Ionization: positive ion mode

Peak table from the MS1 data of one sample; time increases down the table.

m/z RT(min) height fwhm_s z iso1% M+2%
679.751 4.19 3.6e4 2 - - -
671.248 4.19 3.4e4 2 3 137 -
574.082 4.19 3.3e4 3 - - -
569.781 4.19 3.3e4 2 - - -
665.739 4.19 2.9e4 2 - - -
670.411 4.19 2.7e4 2 - - -
581.362 4.20 7.8e4 3 - - -
586.802 4.20 7.4e4 3 - - -
580.513 4.20 7.3e4 2 - - -
575.785 4.20 7.1e4 2 - - -
688.933 4.20 6.8e4 2 3 102 -
682.756 4.20 6.7e4 3 2 77 -
581.505 4.20 6.6e4 3 - - -
587.094 4.20 6.3e4 3 - - -
581.930 4.20 6.2e4 3 - - -
805.705 4.20 6.2e4 3 - - -
580.799 4.20 6.1e4 3 - - -
805.503 4.20 6.0e4 2 - - -
587.367 4.20 5.7e4 3 - - -
674.759 4.20 5.6e4 3 - - -
682.104 4.20 5.1e4 3 - - -
814.309 4.20 4.9e4 2 - - -
814.507 4.20 4.8e4 3 - - -
588.219 4.20 4.8e4 3 - - -
678.922 4.20 4.7e4 4 - - -
590.801 4.20 4.6e4 2 - - -
815.301 4.20 4.6e4 2 - - -
806.494 4.20 4.5e4 2 - - -
578.934 4.20 4.3e4 3 - - -
806.693 4.20 4.3e4 2 - - -
578.088 4.20 4.2e4 2 - - -
686.260 4.20 4.2e4 2 - - -
815.499 4.20 4.0e4 2 - - -
814.708 4.20 4.0e4 3 - - -
593.522 4.20 4.0e4 2 - - -
588.504 4.20 3.7e4 2 - - -
588.643 4.20 3.6e4 2 - - -
675.584 4.20 3.6e4 2 3 124 -
578.637 4.20 3.5e4 2 - - -
578.221 4.20 3.4e4 1 - - -
582.640 4.20 3.3e4 2 - - -
688.765 4.20 3.3e4 3 - - -
823.519 4.20 3.3e4 2 - - -
681.427 4.20 3.2e4 3 - - -
584.510 4.20 3.1e4 2 - - -
806.303 4.20 3.1e4 2 - - -
806.895 4.20 2.9e4 2 - - -
584.649 4.20 2.8e4 2 - - -
584.793 4.20 2.6e4 2 - - -
815.698 4.20 2.6e4 2 - - -
805.303 4.20 2.4e4 2 - - -
593.234 4.20 6.6e4 2 - - -
593.096 4.20 6.4e4 3 - - -
594.651 4.20 5.8e4 2 - - -
593.658 4.20 5.4e4 3 - - -
594.086 4.20 5.4e4 3 - - -
690.094 4.20 4.8e4 3 2 82 -
588.079 4.20 4.1e4 2 - - -
823.112 4.20 4.0e4 2 - - -
597.658 4.20 3.7e4 2 - - -
585.076 4.20 3.7e4 2 - - -
590.656 4.20 3.4e4 2 - - -
600.515 4.20 3.4e4 2 - - -
585.217 4.20 3.4e4 2 - - -
824.300 4.20 3.3e4 3 - - -
590.947 4.20 3.3e4 2 - - -
683.089 4.20 3.3e4 2 3 133 -
586.657 4.20 3.2e4 2 - - -
601.084 4.20 3.2e4 3 - - -
594.225 4.20 3.2e4 3 - - -
588.792 4.20 3.2e4 2 - - -
591.648 4.20 3.2e4 2 - - -
588.932 4.20 3.1e4 2 - - -
591.509 4.20 3.0e4 2 - - -
824.504 4.20 2.8e4 2 - - -
693.428 4.20 2.8e4 2 3 115 -
693.610 4.20 2.7e4 2 - - -
815.103 4.20 2.7e4 2 - - -
687.753 4.20 2.6e4 2 - - -
814.907 4.20 2.5e4 2 - - -
690.426 4.20 2.5e4 2 3 178 -
686.751 4.20 2.1e4 2 - - -
823.713 4.20 2.1e4 2 - - -
600.090 4.21 7.7e4 2 - - -
606.383 4.21 7.1e4 3 - - -
599.951 4.21 7.1e4 2 - - -
605.812 4.21 6.9e4 3 - - -
606.666 4.21 6.4e4 3 - - -
696.273 4.21 6.4e4 3 3 91 -
600.373 4.21 5.9e4 3 - - -
605.667 4.21 5.8e4 3 - - -
599.379 4.21 5.7e4 3 - - -
594.510 4.21 5.7e4 2 - - -
600.801 4.21 5.6e4 3 - - -
599.525 4.21 5.6e4 3 - - -
703.778 4.21 5.5e4 3 - - -
599.670 4.21 5.3e4 3 - - -
703.607 4.21 4.9e4 3 3 96 -
823.316 4.21 4.2e4 3 - - -
696.931 4.21 4.1e4 3 3 149 -
597.647 4.21 4.0e4 3 - - -
831.918 4.21 4.0e4 2 - - -
613.376 4.21 3.9e4 3 - - -
696.769 4.21 3.7e4 3 3 150 -
592.949 4.21 3.7e4 2 - - -
597.799 4.21 3.7e4 2 - - -
824.107 4.21 3.6e4 2 - - -
698.096 4.21 3.4e4 2 - - -
832.322 4.21 3.2e4 2 - - -
607.371 4.21 2.9e4 2 - - -
841.716 4.21 2.8e4 2 - - -
603.798 4.21 2.8e4 2 - - -
609.807 4.21 2.4e4 3 - - -
607.795 4.21 2.2e4 3 - - -
606.523 4.21 7.7e4 3 - - -
612.809 4.21 7.0e4 3 1 32 -
612.667 4.21 6.7e4 3 - - -
696.438 4.21 6.6e4 3 - - -
600.943 4.21 5.4e4 3 - - -
605.958 4.21 5.3e4 2 - - -
703.616 4.21 5.0e4 2 2 65 -
612.955 4.21 4.9e4 3 - - -
606.807 4.21 4.3e4 3 - - -
711.772 4.21 4.2e4 3 3 74 -
832.117 4.21 4.1e4 2 1 74 -
711.116 4.21 4.0e4 3 2 72 -
599.810 4.21 4.0e4 2 - - -
600.653 4.21 3.8e4 2 - - -
840.926 4.21 3.8e4 2 - - -
607.230 4.21 3.6e4 2 - - -
606.108 4.21 3.4e4 2 - - -
824.309 4.21 3.4e4 3 - - -
710.949 4.21 3.4e4 2 3 100 -
697.931 4.21 3.1e4 1 3 85 -
840.722 4.21 3.1e4 2 - - -
841.520 4.21 2.8e4 2 - - -
700.935 4.21 2.8e4 4 - - -
832.911 4.21 2.7e4 3 - - -
849.930 4.21 2.6e4 2 - - -
833.312 4.21 2.5e4 2 - - -
615.961 4.21 2.5e4 2 - - -
607.502 4.21 2.1e4 2 - - -
712.597 4.21 2.1e4 2 - - -
597.939 4.21 2.1e4 2 - - -
609.956 4.21 2.0e4 2 - - -
831.719 4.21 1.9e4 2 - - -
610.234 4.21 1.7e4 2 - - -
611.960 4.22 5.5e4 3 - - -
619.098 4.22 5.1e4 3 - - -
612.110 4.22 4.9e4 2 - - -
618.963 4.22 4.8e4 3 - - -
704.436 4.22 4.5e4 2 3 84 -
711.939 4.22 4.3e4 3 - - -
607.088 4.22 4.1e4 2 - - -
612.252 4.22 4.1e4 2 - - -
618.536 4.22 3.8e4 2 - - -
618.393 4.22 3.7e4 2 - - -
606.236 4.22 3.7e4 3 - - -
613.521 4.22 3.5e4 2 - - -
718.450 4.22 3.5e4 3 2 75 -
619.667 4.22 3.5e4 2 - - -
718.283 4.22 3.1e4 3 3 95 -
849.726 4.22 3.0e4 2 1 86 -
611.818 4.22 2.9e4 2 - - -
849.524 4.22 2.8e4 2 1 77 -
841.916 4.22 2.8e4 2 - - -
613.235 4.22 2.5e4 2 - - -
601.224 4.22 2.5e4 2 - - -
841.131 4.22 2.5e4 2 - - -
703.441 4.22 2.5e4 2 - - -
726.612 4.22 2.4e4 3 - - -
612.387 4.22 2.3e4 2 - - -
712.768 4.22 2.2e4 2 - - -
858.336 4.22 2.1e4 2 - - -
616.667 4.22 2.1e4 2 - - -
712.276 4.22 2.1e4 2 - - -
631.967 4.22 2.0e4 3 - - -
858.734 4.22 1.9e4 2 - - -
850.922 4.22 1.8e4 2 - - -
711.445 4.22 1.6e4 2 - - -
625.248 4.23 4.3e4 2 - - -
612.525 4.23 4.0e4 2 - - -
625.390 4.23 3.9e4 2 - - -
624.681 4.23 3.9e4 2 1 59 -
619.812 4.23 3.9e4 2 - - -
619.242 4.23 3.7e4 2 - - -
618.818 4.23 3.7e4 3 - - -
719.278 4.23 3.5e4 3 1 42 -
618.250 4.23 3.5e4 2 - - -
624.826 4.23 3.4e4 2 - - -
631.823 4.23 3.4e4 2 - - -
630.828 4.23 3.0e4 2 - - -
725.791 4.23 2.8e4 3 2 66 -
726.448 4.23 2.8e4 3 3 84 -
618.679 4.23 2.8e4 2 - - -
625.815 4.23 2.7e4 2 - - -
624.969 4.23 2.5e4 2 - - -
625.958 4.23 2.4e4 2 - - -
619.383 4.23 2.4e4 3 - - -
858.535 4.23 2.3e4 2 - - -
615.813 4.23 2.2e4 2 - - -
626.100 4.23 2.2e4 2 - - -
859.324 4.23 2.0e4 2 - - -
740.459 4.23 1.9e4 3 2 63 -
718.784 4.23 1.8e4 2 3 179 -
867.142 4.23 1.7e4 2 - - -
719.938 4.23 1.6e4 2 3 90 -
868.132 4.23 1.6e4 2 - - -
868.535 4.23 1.6e4 1 - - -
626.242 4.23 1.5e4 2 - - -
867.539 4.23 1.5e4 2 - - -
632.243 4.23 1.5e4 2 - - -
624.540 4.23 3.6e4 2 - - -
631.681 4.23 3.6e4 2 - - -
630.973 4.23 3.5e4 2 - - -
625.531 4.23 3.5e4 2 - - -
631.537 4.23 2.9e4 3 1 45 -
637.971 4.23 2.7e4 2 - - -
631.120 4.23 2.6e4 2 - - -
725.627 4.23 2.3e4 2 3 98 -
733.786 4.23 2.2e4 2 3 70 -
632.391 4.23 2.1e4 2 - - -
638.112 4.23 2.1e4 2 - - -
867.339 4.23 2.1e4 2 - - -
644.403 4.23 1.9e4 2 - - -
726.130 4.23 1.7e4 2 - - -
884.949 4.23 1.5e4 2 - - -
876.935 4.23 1.4e4 2 - - -
734.289 4.23 1.2e4 2 - - -
624.392 4.23 1.2e4 2 - - -
626.662 4.23 1.2e4 1 - - -
637.825 4.24 2.6e4 2 1 48 -
637.262 4.24 2.1e4 2 - - -
733.954 4.24 1.9e4 2 - - -
741.292 4.24 1.8e4 2 - - -
637.683 4.24 1.7e4 2 - - -
643.977 4.24 1.6e4 2 - - -
740.296 4.24 1.5e4 2 3 88 -
875.942 4.24 1.4e4 2 - - -
643.697 4.24 1.4e4 2 - - -
643.835 4.24 1.2e4 2 - - -
893.552 4.24 1.1e4 2 - - -
755.306 4.24 1.0e4 2 - - -
644.257 4.24 2.1e4 2 - - -
644.114 4.24 2.0e4 2 - - -
650.404 4.24 1.7e4 2 - - -
643.551 4.24 1.6e4 2 - - -
643.406 4.24 1.6e4 2 - - -
650.546 4.24 1.6e4 2 - - -
747.803 4.24 1.6e4 2 - - -
656.837 4.24 1.5e4 2 - - -
650.693 4.24 1.4e4 2 - - -
113.964 4.24 1.3e4 78 - - -
571.480 4.24 1.2e4 2 - - -
656.695 4.24 1.1e4 2 - - -
885.154 4.24 1.1e4 2 - - -
755.142 4.24 1.1e4 2 - - -
565.978 4.24 1.0e4 1 - - -
656.128 4.24 1.0e4 2 - - -
748.460 4.24 9.4e3 2 - - -
755.797 4.24 9.4e3 2 3 90 -
763.305 4.24 8.3e3 2 - - -
582.486 4.24 8.3e3 2 - - -
649.838 4.25 1.7e4 2 - - -
903.555 4.25 1.1e4 2 - - -
656.988 4.25 1.0e4 2 - - -
576.985 4.25 9.1e3 2 - - -
762.660 4.25 7.2e3 2 - - -
608.385 4.25 6.5e3 6 - - -
257.979 4.25 5.3e3 5 - - -
307.179 4.26 6.4e3 2 - - -
239.966 4.26 1.0e4 3 - - -
579.696 4.26 4.4e3 4 - - -
290.074 4.27 8.8e3 4 - - -
600.882 4.27 5.2e3 4 - - -
587.033 4.27 4.7e3 4 - - -
314.135 4.27 4.3e3 2 - - -
870.293 4.27 4.1e3 2 - - -
892.303 4.27 3.9e3 4 - - -
414.334 4.27 3.7e3 2 - - -
615.723 4.27 5.4e3 4 - - -
726.256 4.27 4.9e3 4 - - -
593.712 4.27 4.9e3 4 - - -
439.161 4.27 4.7e3 3 - - -
187.127 4.28 5.2e4 3 - - -
479.141 4.28 2.2e4 3 1 19 102
202.217 4.30 6.2e3 3 - - -
398.341 4.30 7.0e3 3 1 31 -
369.193 4.31 3.7e3 3 - - -
262.113 4.31 6.7e3 2 - - -
353.227 4.31 5.6e3 3 - - -
282.903 4.32 3.8e3 5 - - -
199.185 4.35 7.8e3 4 - - -
262.239 4.36 6.0e3 2 - - -
245.135 4.40 7.0e3 3 - - -
163.076 4.40 3.7e3 3 - - -
245.138 4.40 7.3e3 4 - - -
257.979 4.40 5.3e3 8 - - -
246.151 4.40 3.8e3 3 - - -
585.270 4.41 4.4e3 3 - - -
219.899 4.42 3.9e3 9 - - -
416.350 4.46 1.7e4 3 1 26 -
627.535 4.47 4.3e3 14 1 49 -
160.987 4.49 8.6e3 107 - - -
298.044 4.51 3.4e4 2 - - -
316.055 4.51 1.4e4 1 - - -
198.940 4.51 1.4e4 106 - - -
273.955 4.51 1.0e4 58 - - -
280.096 4.51 6.5e3 2 - - -
627.534 4.53 4.4e3 20 - - -
760.581 4.56 3.8e3 28 - - -
557.217 4.56 4.1e3 3 - - -
290.944 4.59 5.0e3 115 - - -
287.173 4.60 9.7e3 3 1 16 -
257.975 4.60 4.9e3 10 1 26 -
141.958 4.60 5.2e3 30 - - -
367.135 4.62 7.8e3 3 - - -
90.526 4.64 4.0e3 30 - - -
250.177 4.64 9.4e3 7 1 15 -
158.154 4.66 7.5e4 3 1 9 -
279.092 4.67 9.3e3 76 - - -
301.075 4.67 3.8e3 63 - - -
362.196 4.68 4.8e3 3 - - -
185.114 4.68 3.6e3 4 - - -
143.996 4.69 4.4e4 76 - - -
272.933 4.69 9.6e3 27 - - -
185.022 4.69 4.5e3 26 - - -
271.188 4.70 8.7e3 3 1 14 -
225.195 4.71 2.3e4 3 1 14 -
344.211 4.72 4.5e3 3 - - -
292.153 4.73 4.9e4 3 1 13 -
128.951 4.73 1.3e4 116 - - -
257.979 4.73 5.2e3 32 - - -
308.125 4.73 5.2e3 3 - - -
156.041 4.75 5.3e3 123 - - -
215.092 4.75 4.2e3 49 - - -
169.046 4.77 5.5e3 121 - - -
231.910 4.78 5.8e3 3 - - -
359.290 4.78 7.4e3 3 1 18 -
239.966 4.79 1.1e4 97 - - -
219.896 4.80 4.3e3 22 - - -
112.978 4.81 9.1e3 123 - - -
231.907 4.81 6.2e3 7 - - -
282.903 4.82 4.4e3 27 - - -
353.157 4.83 5.6e3 3 - - -
355.262 4.83 1.1e4 3 1 25 -
605.549 4.84 4.2e3 36 - - -
219.896 4.85 4.4e3 10 - - -
309.131 4.86 1.3e4 3 1 14 -
90.526 4.88 4.2e3 8 - - -
139.018 4.89 7.6e3 122 - - -
219.899 4.89 4.4e3 9 - - -
208.943 4.90 4.8e3 107 - - -
299.183 4.90 3.2e4 3 1 13 -
231.910 4.90 5.8e3 3 - - -
272.933 4.91 9.9e3 13 - - -
171.992 4.91 3.9e3 98 - - -
130.967 4.91 2.2e4 77 - - -
142.976 4.92 2.6e4 124 - - -
230.249 4.93 3.3e4 3 1 14 -
318.299 4.94 3.8e3 3 - - -
128.019 4.95 1.4e4 123 - - -
282.907 4.95 4.4e3 5 - - -
290.268 4.97 3.9e4 3 1 16 -
231.907 4.97 5.8e3 2 - - -
700.130 4.97 5.5e3 3 - - -
614.182 4.98 1.0e4 3 1 34 -
616.431 4.98 5.9e3 3 - - -
357.083 4.98 4.3e3 4 2 37 -
245.080 4.98 4.3e3 4 - - -
684.162 4.98 3.9e3 3 1 39 -
288.291 4.99 7.4e3 7 1 17 -
90.507 4.99 4.2e3 6 - - -
385.306 4.99 7.8e3 3 1 22 -
272.933 5.01 9.5e3 4 - - -
298.045 5.01 3.4e4 1 - - -
318.877 5.01 1.2e4 1 - - -
280.098 5.01 8.4e3 2 - - -
231.910 5.01 7.8e3 3 - - -
151.035 5.01 7.1e3 107 - - -
101.950 5.01 6.9e3 31 - - -
100.111 5.01 4.2e3 2 - - -
216.950 5.01 3.8e3 120 - - -
167.012 5.02 2.1e4 119 - - -
255.945 5.02 2.0e4 124 - - -
272.260 5.03 5.6e3 3 1 22 -
605.551 5.03 4.6e3 14 - - -
272.257 5.05 5.9e3 3 1 21 -
165.046 5.05 3.9e3 120 - - -
97.992 5.08 4.1e4 106 - - -
200.238 5.08 2.5e4 3 1 14 -
260.925 5.09 3.6e3 57 - - -
90.527 5.09 4.4e3 3 - - -
219.896 5.09 4.0e3 6 - - -
288.291 5.10 2.6e4 3 1 17 -
443.232 5.10 6.4e3 3 1 29 -
215.158 5.11 2.9e4 3 1 11 -
491.229 5.11 2.5e4 3 1 23 51
535.205 5.11 1.2e4 3 1 20 104
272.936 5.11 9.4e3 6 - - -
